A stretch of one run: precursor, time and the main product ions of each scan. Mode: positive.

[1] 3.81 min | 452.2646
120.075 18
348.281 17
349.284 4
362.297 5
384.259 100
385.262 24
386.256 29
387.260 4
398.275 34
399.278 9
400.273 11
416.286 12
418.284 4
420.238 12
422.234 8
434.253 4
452.264 5

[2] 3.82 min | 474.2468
402.292 67
403.294 14
438.269 100
439.272 24
440.267 34

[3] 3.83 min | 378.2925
83.054 4
107.057 8
109.073 6
121.075 8
125.070 5
135.056 11
135.092 4
138.103 25
148.089 6
166.101 88
167.104 9
177.143 7
184.113 100
185.117 10
195.155 5
378.292 16

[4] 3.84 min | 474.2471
145.077 5
402.291 57
403.295 13
412.278 5
432.211 6
438.269 100
439.273 24
440.266 29
441.273 4

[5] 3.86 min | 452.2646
88.045 4
102.062 5
120.075 19
348.281 11
384.259 100
385.262 25
386.257 27
387.262 4
398.276 32
399.278 8
400.273 10
416.287 9
420.237 12
422.234 8
434.253 4
452.264 5

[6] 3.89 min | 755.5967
166.101 24
184.113 44
185.117 5
195.155 4
378.293 100
379.296 28
380.298 4

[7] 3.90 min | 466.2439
102.062 5
162.090 12
334.265 11
370.243 100
371.246 22
372.240 25
398.239 33
399.242 8
400.237 11
400.274 6
406.220 14
408.218 10
432.215 4
434.215 5

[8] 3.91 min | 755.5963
166.101 25
184.113 43
185.116 5
195.156 5
378.293 100
379.296 25
400.275 5

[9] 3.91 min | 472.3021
105.041 10
119.058 8
131.059 9
133.076 8
145.078 16
159.094 7
255.196 10
372.241 25
373.242 12
399.241 6
400.235 10
401.240 6
402.291 44
403.294 7
412.278 14
438.269 100
439.271 15
440.266 11

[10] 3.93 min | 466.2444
102.062 5
144.079 4
162.091 12
334.264 10
370.243 100
371.246 25
372.240 31
373.243 5
398.238 40
399.241 10
400.235 11
400.274 8
406.221 14
408.218 11
432.213 7
434.217 6
436.214 4

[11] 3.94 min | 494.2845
118.060 13
166.099 14
184.112 25
205.054 8
370.265 9
371.247 42
372.241 98
373.244 36
374.243 9
378.299 10
412.278 28
416.250 12
416.287 17
432.276 8
434.261 100
435.267 26
454.252 18
494.283 82

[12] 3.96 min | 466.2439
102.062 6
162.090 12
334.264 10
370.243 100
371.246 24
372.241 29
398.239 40
399.241 11
400.235 13
400.274 10
406.219 17
407.223 4
408.218 10
432.215 6
434.218 6

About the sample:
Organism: Moorena bouillonii
Instrument: impact HD
Study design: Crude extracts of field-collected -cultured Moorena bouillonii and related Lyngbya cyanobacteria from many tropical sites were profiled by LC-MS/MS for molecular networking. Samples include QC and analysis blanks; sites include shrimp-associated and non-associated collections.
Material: cyanobacterial biomass
Setting: American Samoa
Shrimp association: shrimp
Latitude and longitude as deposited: 14.33 S, 170.80 W
Extract: dichloromethane-methanol (2:1)
Title: Moorena bouillonii extracts
MassIVE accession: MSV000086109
